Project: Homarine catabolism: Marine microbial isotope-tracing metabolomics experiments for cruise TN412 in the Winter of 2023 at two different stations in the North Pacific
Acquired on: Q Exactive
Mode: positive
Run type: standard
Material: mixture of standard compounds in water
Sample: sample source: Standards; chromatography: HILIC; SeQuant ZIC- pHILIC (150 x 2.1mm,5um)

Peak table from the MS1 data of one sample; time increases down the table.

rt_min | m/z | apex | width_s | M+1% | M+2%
1.58 | 324.181 | 4.6e4 | 7 | - | -
1.58 | 378.176 | 4.4e4 | 9 | - | -
1.58 | 338.056 | 4.1e4 | 6 | - | -
1.58 | 336.201 | 3.5e4 | 12 | - | -
1.58 | 278.196 | 3.2e4 | 13 | - | -
1.58 | 171.153 | 3.1e4 | 16 | - | -
1.58 | 310.061 | 2.9e4 | 7 | - | -
1.59 | 336.165 | 1.8e5 | 9 | 12 | -
1.59 | 266.242 | 1.4e5 | 12 | - | -
1.59 | 85.065 | 1.2e5 | 22 | - | -
1.59 | 241.105 | 8.4e4 | 10 | - | -
1.59 | 204.123 | 7.4e4 | 8 | - | -
1.59 | 279.093 | 5.2e4 | 22 | - | -
1.59 | 276.181 | 5.2e4 | 25 | - | -
1.59 | 236.149 | 4.5e4 | 7 | - | -
1.59 | 113.060 | 3.9e4 | 10 | - | -
1.59 | 174.113 | 2.6e4 | 6 | - | -
1.61 | 151.096 | 1.6e5 | 10 | - | -
1.61 | 285.131 | 1.5e5 | 8 | - | -
1.61 | 217.160 | 1.3e5 | 10 | - | -
1.61 | 89.060 | 8.5e4 | 11 | - | -
1.61 | 227.089 | 7.8e4 | 8 | - | -
1.61 | 338.181 | 5.4e4 | 9 | - | -
1.61 | 262.217 | 5.0e4 | 11 | - | -
1.61 | 241.133 | 4.9e4 | 16 | - | -
1.61 | 229.141 | 4.6e4 | 8 | - | -
1.61 | 200.128 | 3.8e4 | 7 | - | -
1.61 | 112.200 | 3.4e4 | 43 | - | -
1.61 | 204.159 | 2.7e4 | 6 | - | -
1.62 | 201.076 | 1.5e5 | 8 | - | -
1.62 | 180.159 | 7.6e4 | 19 | - | -
1.62 | 165.195 | 6.4e4 | 11 | - | -
1.62 | 197.165 | 5.4e4 | 13 | - | -
1.62 | 420.186 | 4.2e4 | 10 | - | -
1.62 | 101.108 | 3.0e4 | 16 | - | -
1.62 | 179.093 | 3.0e4 | 6 | - | -
1.62 | 205.107 | 2.6e4 | 7 | - | -
1.64 | 250.165 | 2.2e5 | 8 | - | -
1.64 | 324.201 | 1.3e5 | 10 | - | -
1.64 | 98.060 | 4.1e4 | 23 | - | -
1.64 | 244.154 | 3.9e4 | 6 | - | -
1.64 | 377.192 | 3.8e4 | 5 | - | -
1.64 | 239.148 | 3.2e4 | 6 | - | -
1.64 | 155.070 | 2.9e4 | 10 | - | -
1.64 | 99.044 | 2.6e4 | 9 | - | -
1.65 | 102.055 | 1.5e5 | 8 | - | -
1.65 | 103.039 | 1.1e5 | 6 | - | -
1.65 | 380.191 | 9.5e4 | 10 | - | -
1.65 | 245.113 | 7.2e4 | 6 | - | -
1.65 | 340.175 | 5.5e4 | 9 | - | -
1.65 | 129.091 | 4.5e4 | 11 | - | -
1.65 | 274.165 | 3.5e4 | 11 | - | -
1.65 | 160.097 | 2.6e4 | 10 | - | -
1.67 | 334.186 | 1.2e5 | 10 | - | -
1.67 | 105.045 | 5.1e4 | 27 | - | -
1.67 | 209.042 | 5.0e4 | 7 | - | -
1.67 | 112.051 | 4.2e4 | 12 | - | -
1.67 | 86.032 | 4.0e4 | 19 | - | -
1.67 | 364.160 | 3.6e4 | 5 | - | -
1.67 | 195.088 | 2.9e4 | 9 | - | -
1.67 | 138.969 | 2.7e4 | 12 | - | -
1.68 | 257.100 | 1.4e5 | 10 | - | -
1.68 | 438.260 | 7.4e4 | 12 | - | -
1.68 | 431.086 | 6.1e4 | 10 | - | -
1.68 | 179.118 | 4.2e4 | 10 | - | -
1.68 | 97.065 | 2.8e4 | 8 | - | -
1.68 | 199.180 | 2.7e4 | 5 | - | -
1.70 | 151.179 | 7.6e4 | 8 | - | -
1.70 | 293.097 | 6.2e4 | 8 | - | -
1.70 | 107.071 | 4.8e4 | 16 | - | -
1.70 | 384.358 | 4.2e4 | 40 | - | -
1.70 | 239.148 | 2.6e4 | 5 | - | -
1.71 | 229.172 | 8.2e4 | 16 | - | -
1.71 | 149.117 | 4.4e4 | 15 | - | -
1.71 | 148.097 | 4.2e4 | 11 | - | -
1.71 | 97.040 | 4.0e4 | 63 | - | -
1.71 | 256.165 | 2.7e4 | 15 | - | -
1.71 | 144.077 | 2.6e4 | 8 | - | -
1.73 | 322.150 | 1.5e5 | 8 | - | -
1.73 | 128.071 | 7.4e4 | 16 | - | -
1.74 | 188.092 | 1.7e5 | 5 | - | -
1.74 | 93.070 | 1.6e5 | 142 | - | -
1.74 | 129.055 | 1.4e5 | 8 | - | -
1.74 | 216.123 | 1.3e5 | 10 | - | -
1.74 | 277.066 | 1.0e5 | 7 | - | -
1.74 | 158.081 | 8.9e4 | 7 | - | -
1.74 | 367.023 | 6.4e4 | 9 | - | -
1.74 | 112.421 | 5.7e4 | 10 | - | -
1.74 | 212.074 | 5.6e4 | 21 | - | -
1.74 | 190.144 | 5.0e4 | 4 | - | -
1.74 | 383.217 | 4.9e4 | 26 | - | -
1.74 | 198.185 | 4.0e4 | 60 | - | -
1.74 | 154.097 | 3.9e4 | 8 | - | -
1.74 | 261.160 | 3.7e4 | 8 | - | -
1.76 | 328.125 | 1.7e5 | 11 | - | -
1.76 | 147.065 | 1.6e5 | 6 | - | -
1.76 | 101.024 | 1.5e5 | 5 | - | -
1.76 | 349.012 | 8.3e4 | 9 | - | -
1.76 | 300.093 | 4.8e4 | 6 | - | -
1.76 | 476.144 | 4.6e4 | 14 | - | -
1.76 | 101.108 | 3.6e4 | 9 | - | -
1.76 | 228.232 | 3.6e4 | 100 | - | -
1.76 | 299.062 | 3.5e4 | 6 | - | -
1.76 | 330.191 | 3.2e4 | 7 | - | -
1.76 | 237.104 | 2.6e4 | 8 | - | -
1.78 | 243.084 | 9.3e4 | 8 | - | -
1.78 | 288.144 | 5.0e4 | 12 | - | -
1.79 | 156.138 | 2.3e5 | 11 | - | -
1.79 | 362.181 | 1.3e5 | 21 | - | -
1.79 | 348.165 | 9.8e4 | 8 | - | -
1.79 | 297.094 | 7.3e4 | 12 | - | -
1.79 | 133.032 | 6.1e4 | 7 | - | -
1.79 | 432.995 | 5.5e4 | 6 | - | -
1.79 | 216.988 | 4.0e4 | 6 | - | -
1.79 | 283.067 | 3.6e4 | 7 | - | -
1.79 | 382.130 | 3.3e4 | 13 | - | -
1.79 | 115.087 | 3.3e4 | 6 | - | -
1.79 | 262.201 | 2.9e4 | 7 | - | -
1.81 | 219.123 | 1.3e5 | 6 | - | -
1.81 | 285.200 | 1.1e5 | 15 | - | -
1.81 | 128.107 | 9.3e4 | 17 | - | -
1.81 | 275.112 | 8.4e4 | 8 | - | -
1.81 | 322.186 | 7.9e4 | 6 | - | -
1.81 | 310.186 | 7.6e4 | 6 | - | -
1.81 | 241.105 | 6.2e4 | 5 | - | -
1.81 | 265.184 | 4.4e4 | 4 | - | -
1.81 | 117.102 | 4.2e4 | 39 | - | -
1.81 | 129.957 | 3.6e4 | 16 | - | -
1.81 | 234.185 | 3.2e4 | 8 | - | -
1.81 | 207.018 | 2.7e4 | 6 | - | -
1.82 | 182.221 | 7.4e4 | 6 | - | -
1.82 | 230.140 | 3.0e4 | 16 | - | -
1.84 | 132.132 | 1.9e5 | 8 | - | -
1.84 | 136.157 | 1.3e5 | 7 | - | -
1.84 | 112.421 | 4.6e4 | 6 | - | -
1.84 | 112.076 | 4.5e4 | 24 | - | -
1.84 | 239.148 | 3.4e4 | 13 | - | -
1.84 | 102.034 | 3.2e4 | 22 | - | -
1.85 | 112.050 | 4.5e4 | 11 | - | -
1.85 | 334.944 | 4.4e4 | 21 | - | -
1.85 | 708.511 | 2.9e4 | 9 | - | -
1.87 | 248.095 | 1.6e5 | 5 | - | -
1.87 | 293.142 | 7.9e4 | 17 | - | -
1.87 | 180.102 | 4.6e4 | 13 | - | -
1.87 | 82.053 | 3.8e4 | 9 | - | -
1.87 | 296.918 | 3.5e4 | 24 | - | -
1.87 | 96.045 | 3.4e4 | 36 | - | -
1.87 | 286.180 | 3.4e4 | 33 | - | -
1.88 | 257.100 | 2.1e5 | 8 | - | -
1.88 | 252.144 | 1.6e5 | 6 | - | -
1.88 | 134.081 | 4.9e4 | 8 | - | -
1.88 | 279.081 | 4.3e4 | 7 | - | -
1.88 | 226.180 | 4.3e4 | 11 | - | -
1.88 | 300.201 | 3.7e4 | 16 | - | -
1.88 | 251.985 | 3.0e4 | 33 | - | -
1.88 | 223.096 | 2.6e4 | 14 | - | -
1.90 | 311.103 | 1.2e5 | 9 | - | -
1.90 | 354.051 | 4.8e4 | 6 | - | -
1.90 | 204.095 | 3.6e4 | 14 | - | -
1.90 | 319.895 | 2.8e4 | 14 | - | -
1.90 | 127.075 | 2.7e4 | 5 | - | -
1.90 | 141.102 | 2.5e4 | 8 | - | -
1.91 | 362.023 | 3.5e4 | 11 | - | -
1.91 | 338.181 | 2.9e4 | 18 | - | -
1.93 | 120.972 | 4.0e4 | 13 | - | -
1.93 | 144.927 | 3.4e4 | 22 | - | -
1.93 | 112.024 | 3.3e4 | 89 | - | -
1.93 | 91.042 | 2.6e4 | 11 | - | -
1.94 | 274.274 | 8.9e4 | 49 | - | -
1.94 | 112.421 | 5.0e4 | 6 | - | -
1.94 | 244.191 | 3.4e4 | 11 | - | -
1.94 | 220.181 | 2.5e4 | 6 | - | -
1.96 | 263.050 | 8.2e4 | 6 | - | -
1.96 | 306.154 | 6.9e4 | 8 | - | -
1.96 | 197.117 | 2.8e4 | 6 | - | -
1.96 | 274.165 | 2.8e4 | 6 | - | -
1.97 | 142.123 | 4.6e4 | 50 | - | -
1.97 | 73.085 | 4.3e4 | 20 | - | -
1.99 | 115.039 | 2.1e5 | 6 | - | -
1.99 | 133.050 | 1.4e5 | 5 | - | -
1.99 | 239.149 | 5.8e4 | 14 | - | -
1.99 | 343.295 | 5.3e4 | 21 | - | -
1.99 | 112.050 | 4.8e4 | 7 | - | -
1.99 | 136.971 | 2.7e4 | 6 | - | -
1.99 | 227.222 | 2.6e4 | 13 | - | -
2.00 | 250.165 | 1.2e5 | 6 | - | -
2.00 | 473.197 | 1.2e5 | 25 | - | -
2.00 | 384.403 | 4.7e4 | 52 | - | -
2.00 | 80.948 | 4.0e4 | 16 | - | -
2.00 | 165.067 | 2.9e4 | 9 | - | -
2.02 | 308.170 | 7.0e4 | 14 | - | -
2.02 | 205.107 | 4.9e4 | 5 | - | -
2.02 | 227.089 | 2.9e4 | 5 | - | -
2.02 | 358.201 | 2.6e4 | 8 | - | -
2.03 | 255.084 | 1.1e5 | 6 | - | -
2.03 | 302.196 | 2.7e4 | 5 | - | -
2.05 | 112.087 | 1.9e5 | 9 | - | -
2.05 | 163.098 | 4.7e4 | 7 | - | -
2.05 | 266.160 | 4.1e4 | 9 | - | -
2.05 | 149.082 | 4.1e4 | 10 | - | -
2.05 | 218.102 | 3.5e4 | 16 | - | -
2.05 | 139.098 | 3.5e4 | 5 | - | -
2.05 | 120.066 | 3.3e4 | 4 | - | -
2.05 | 139.087 | 3.1e4 | 14 | - | -
2.05 | 199.181 | 2.6e4 | 17 | - | -
2.06 | 176.128 | 2.3e5 | 7 | - | -
2.06 | 277.128 | 8.5e4 | 7 | - | -
2.06 | 152.128 | 7.0e4 | 5 | - | -
2.06 | 135.102 | 6.3e4 | 13 | - | -
2.06 | 298.028 | 5.3e4 | 7 | - | -
2.06 | 300.026 | 4.7e4 | 6 | - | -
2.06 | 268.104 | 4.6e4 | 7 | - | -
2.06 | 245.102 | 3.4e4 | 12 | - | -
2.06 | 105.055 | 2.6e4 | 4 | - | -
2.08 | 290.160 | 1.8e5 | 6 | - | -
2.08 | 326.060 | 1.4e5 | 6 | - | -
2.08 | 328.058 | 1.3e5 | 6 | - | -
2.08 | 311.074 | 9.3e4 | 7 | - | -
2.08 | 144.102 | 5.0e4 | 10 | - | -
2.08 | 299.110 | 4.5e4 | 7 | - | -
2.08 | 289.092 | 4.5e4 | 8 | - | -
2.08 | 191.092 | 3.9e4 | 7 | - | -
2.08 | 157.084 | 2.9e4 | 4 | - | -
2.08 | 108.056 | 2.9e4 | 30 | - | -
2.09 | 91.055 | 2.0e5 | 50 | - | -
2.09 | 270.038 | 4.1e4 | 33 | - | -
2.09 | 117.091 | 3.7e4 | 5 | - | -
2.09 | 347.145 | 3.6e4 | 8 | - | -
2.09 | 103.039 | 3.6e4 | 8 | - | -
2.09 | 98.985 | 3.5e4 | 21 | - | -
2.11 | 112.051 | 5.2e4 | 9 | - | -
2.11 | 112.421 | 4.4e4 | 13 | - | -
2.11 | 69.045 | 3.3e4 | 24 | - | -
2.11 | 109.102 | 2.7e4 | 6 | - | -
2.13 | 195.123 | 1.5e5 | 7 | - | -
2.13 | 135.067 | 1.4e5 | 9 | - | -
2.13 | 226.180 | 3.6e4 | 19 | - | -
2.13 | 420.145 | 3.2e4 | 19 | - | -
2.14 | 132.102 | 1.4e5 | 8 | - | -
2.14 | 219.175 | 1.1e5 | 7 | - | -
2.14 | 348.165 | 1.0e5 | 11 | - | -
2.14 | 220.181 | 5.9e4 | 6 | - | -
2.14 | 312.229 | 2.8e4 | 7 | - | -
2.16 | 205.190 | 1.4e5 | 6 | - | -
2.16 | 195.069 | 1.1e5 | 6 | - | -
2.16 | 138.091 | 4.4e4 | 15 | - | -
2.16 | 329.222 | 4.2e4 | 24 | - | -
2.16 | 294.155 | 4.0e4 | 17 | - | -
2.16 | 320.134 | 3.3e4 | 9 | - | -
2.16 | 240.171 | 2.9e4 | 13 | - | -
2.16 | 65.027 | 2.6e4 | 15 | - | -
2.17 | 105.045 | 4.3e4 | 14 | - | -
2.17 | 222.112 | 3.5e4 | 8 | - | -
2.17 | 266.139 | 3.5e4 | 7 | - | -
2.19 | 248.149 | 9.9e4 | 7 | - | -
2.19 | 203.091 | 3.4e4 | 7 | - | -
2.19 | 382.130 | 3.2e4 | 13 | - | -
2.19 | 234.185 | 3.0e4 | 9 | - | -
2.20 | 392.287 | 3.0e4 | 14 | - | -
2.20 | 112.200 | 2.8e4 | 36 | - | -
2.20 | 154.086 | 2.6e4 | 15 | - | -
2.22 | 253.068 | 1.2e5 | 6 | - | -
2.22 | 213.076 | 1.0e5 | 7 | - | -
2.22 | 295.079 | 5.0e4 | 5 | - | -
2.22 | 202.180 | 3.6e4 | 16 | - | -
2.22 | 304.175 | 2.7e4 | 8 | - | -
2.23 | 336.165 | 1.2e5 | 5 | - | -
2.23 | 95.024 | 1.1e5 | 84 | - | -
2.23 | 159.059 | 1.0e5 | 5 | - | -
2.23 | 348.111 | 9.4e4 | 4 | - | -
2.23 | 368.013 | 7.2e4 | 6 | - | -
2.23 | 147.101 | 4.4e4 | 4 | - | -
2.23 | 105.045 | 3.7e4 | 9 | - | -
2.25 | 73.011 | 8.3e4 | 7 | - | -
2.25 | 120.081 | 7.9e4 | 5 | - | -
2.25 | 119.082 | 6.9e4 | 5 | - | -
2.25 | 234.017 | 6.1e4 | 4 | - | -
2.25 | 100.023 | 5.3e4 | 7 | - | -
2.25 | 112.421 | 3.7e4 | 6 | - | -
2.25 | 119.032 | 3.3e4 | 5 | - | -
2.25 | 253.154 | 3.2e4 | 4 | - | -
2.25 | 85.065 | 2.9e4 | 7 | - | -
2.26 | 336.111 | 1.4e5 | 4 | - | -
2.26 | 230.140 | 4.3e4 | 20 | - | -
2.26 | 343.202 | 3.7e4 | 10 | - | -
2.28 | 129.055 | 1.8e5 | 4 | - | -
2.28 | 284.253 | 1.8e5 | 4 | - | -
2.28 | 174.113 | 1.4e5 | 3 | - | -
2.28 | 232.118 | 1.4e5 | 9 | - | -
2.28 | 101.024 | 1.3e5 | 4 | - | -
2.28 | 156.102 | 1.3e5 | 3 | - | -
2.28 | 261.121 | 1.0e5 | 5 | - | -
2.28 | 277.140 | 9.5e4 | 5 | - | -
2.28 | 292.175 | 9.2e4 | 4 | - | -
2.28 | 251.088 | 8.9e4 | 4 | - | -
2.28 | 168.123 | 8.5e4 | 3 | - | -
2.28 | 306.100 | 8.5e4 | 4 | - | -
2.28 | 219.086 | 8.4e4 | 5 | - | -
2.28 | 292.154 | 8.3e4 | 5 | - | -
2.28 | 250.129 | 7.8e4 | 5 | - | -
2.28 | 112.050 | 4.5e4 | 13 | - | -
2.28 | 280.139 | 4.1e4 | 5 | - | -
2.28 | 256.165 | 4.1e4 | 21 | - | -
2.28 | 248.163 | 4.1e4 | 7 | - | -
2.28 | 200.128 | 2.8e4 | 7 | - | -
2.30 | 171.065 | 2.2e5 | 5 | - | -
2.30 | 318.166 | 2.1e5 | 5 | - | -
2.30 | 231.022 | 1.6e5 | 5 | - | -
2.30 | 142.086 | 1.3e5 | 5 | - | -
2.30 | 217.071 | 1.1e5 | 4 | - | -
2.30 | 128.071 | 1.1e5 | 4 | - | -
2.30 | 260.149 | 1.1e5 | 5 | - | -
2.30 | 258.134 | 1.1e5 | 5 | - | -
2.30 | 171.154 | 8.2e4 | 4 | - | -
2.30 | 452.249 | 7.9e4 | 4 | - | -
2.30 | 188.092 | 7.9e4 | 8 | - | -
2.30 | 199.060 | 7.9e4 | 5 | - | -
2.30 | 133.086 | 7.5e4 | 5 | - | -
2.30 | 228.123 | 6.3e4 | 9 | - | -
2.30 | 99.044 | 6.2e4 | 4 | - | -
2.30 | 233.113 | 5.8e4 | 8 | - | -
2.30 | 424.217 | 5.5e4 | 5 | - | -
2.30 | 466.228 | 5.2e4 | 5 | - | -
2.30 | 296.993 | 4.0e4 | 4 | - | -
2.30 | 244.264 | 3.4e4 | 19 | - | -
2.30 | 177.055 | 3.0e4 | 27 | - | -
2.30 | 107.061 | 2.7e4 | 24 | - | -
2.31 | 115.087 | 2.3e5 | 7 | - | -
2.31 | 113.071 | 2.2e5 | 4 | - | -
2.31 | 99.056 | 2.2e5 | 119 | - | -
2.31 | 145.097 | 2.0e5 | 7 | - | -
2.31 | 139.098 | 2.0e5 | 7 | - | -
2.31 | 103.087 | 1.9e5 | 7 | - | -
2.31 | 165.114 | 1.8e5 | 5 | - | -
2.31 | 86.061 | 1.8e5 | 57 | - | -
2.31 | 181.108 | 1.7e5 | 4 | - | -
2.31 | 141.051 | 1.7e5 | 17 | - | -
2.31 | 126.066 | 1.7e5 | 4 | - | -
2.31 | 126.103 | 1.7e5 | 7 | - | -
2.31 | 127.087 | 1.7e5 | 5 | - | -
2.31 | 170.092 | 1.6e5 | 7 | - | -
2.31 | 225.207 | 1.6e5 | 49 | - | -
2.31 | 152.082 | 1.6e5 | 6 | - | -
2.31 | 128.082 | 1.5e5 | 7 | - | -
2.31 | 193.109 | 1.5e5 | 5 | - | -
2.31 | 141.077 | 1.5e5 | 7 | - | -
2.31 | 131.082 | 1.4e5 | 4 | - | -
2.31 | 114.066 | 1.4e5 | 4 | - | -
2.31 | 179.093 | 1.4e5 | 5 | - | -
2.31 | 166.098 | 1.4e5 | 4 | - | -
2.31 | 164.093 | 1.4e5 | 6 | - | -
2.31 | 220.119 | 1.3e5 | 4 | - | -
2.31 | 138.066 | 1.2e5 | 4 | - | -
2.31 | 99.067 | 1.2e5 | 5 | - | -
2.31 | 194.104 | 1.2e5 | 7 | - | -
2.31 | 122.006 | 1.2e5 | 8 | - | -
2.31 | 149.082 | 1.2e5 | 5 | - | -
2.31 | 167.093 | 1.2e5 | 5 | - | -
2.31 | 111.056 | 1.1e5 | 18 | - | -
2.31 | 142.097 | 1.1e5 | 5 | - | -
2.31 | 144.077 | 1.1e5 | 5 | - | -
2.31 | 99.092 | 1.0e5 | 4 | - | -
2.31 | 82.538 | 1.0e5 | 4 | - | -
2.31 | 109.076 | 9.9e4 | 7 | - | -
2.31 | 100.051 | 8.8e4 | 4 | - | -
2.31 | 82.014 | 8.8e4 | 11 | - | -
2.31 | 139.087 | 8.4e4 | 6 | - | -
2.31 | 95.044 | 8.4e4 | 7 | - | -
2.31 | 108.056 | 8.0e4 | 4 | - | -
2.31 | 148.087 | 7.3e4 | 7 | - | -
2.31 | 165.077 | 7.2e4 | 4 | - | -
2.31 | 100.087 | 6.8e4 | 7 | - | -
2.31 | 218.103 | 6.3e4 | 8 | - | -
2.31 | 102.034 | 6.1e4 | 7 | - | -
2.31 | 100.040 | 6.1e4 | 5 | - | -
2.31 | 216.123 | 6.1e4 | 6 | - | -
2.31 | 195.088 | 5.9e4 | 4 | - | -
2.31 | 103.051 | 5.4e4 | 4 | - | -
2.31 | 85.040 | 4.9e4 | 10 | - | -
2.31 | 193.095 | 4.7e4 | 40 | - | -
2.31 | 235.130 | 4.7e4 | 6 | - | -
2.31 | 315.301 | 4.4e4 | 15 | - | -
2.31 | 173.081 | 4.2e4 | 5 | - | -
2.31 | 141.113 | 4.1e4 | 46 | - | -
2.31 | 129.066 | 3.7e4 | 31 | - | -
2.31 | 96.056 | 3.5e4 | 42 | - | -
2.31 | 151.087 | 3.3e4 | 16 | - | -
2.31 | 412.254 | 2.9e4 | 4 | - | -
2.33 | 124.041 | 1.5e5 | 10 | - | -
2.33 | 299.062 | 6.6e4 | 7 | - | -
2.33 | 217.089 | 2.8e4 | 8 | - | -
2.34 | 269.987 | 1.3e5 | 7 | - | -
2.34 | 271.985 | 1.3e5 | 7 | - | -
2.34 | 139.018 | 1.2e5 | 18 | - | -
2.34 | 97.992 | 1.1e5 | 21 | - | -
2.34 | 90.092 | 1.1e5 | 21 | - | -
2.34 | 194.118 | 9.2e4 | 35 | - | -
2.34 | 166.064 | 6.0e4 | 18 | - | -
2.36 | 593.135 | 3.7e4 | 19 | - | -
2.36 | 89.080 | 2.5e4 | 35 | - | -
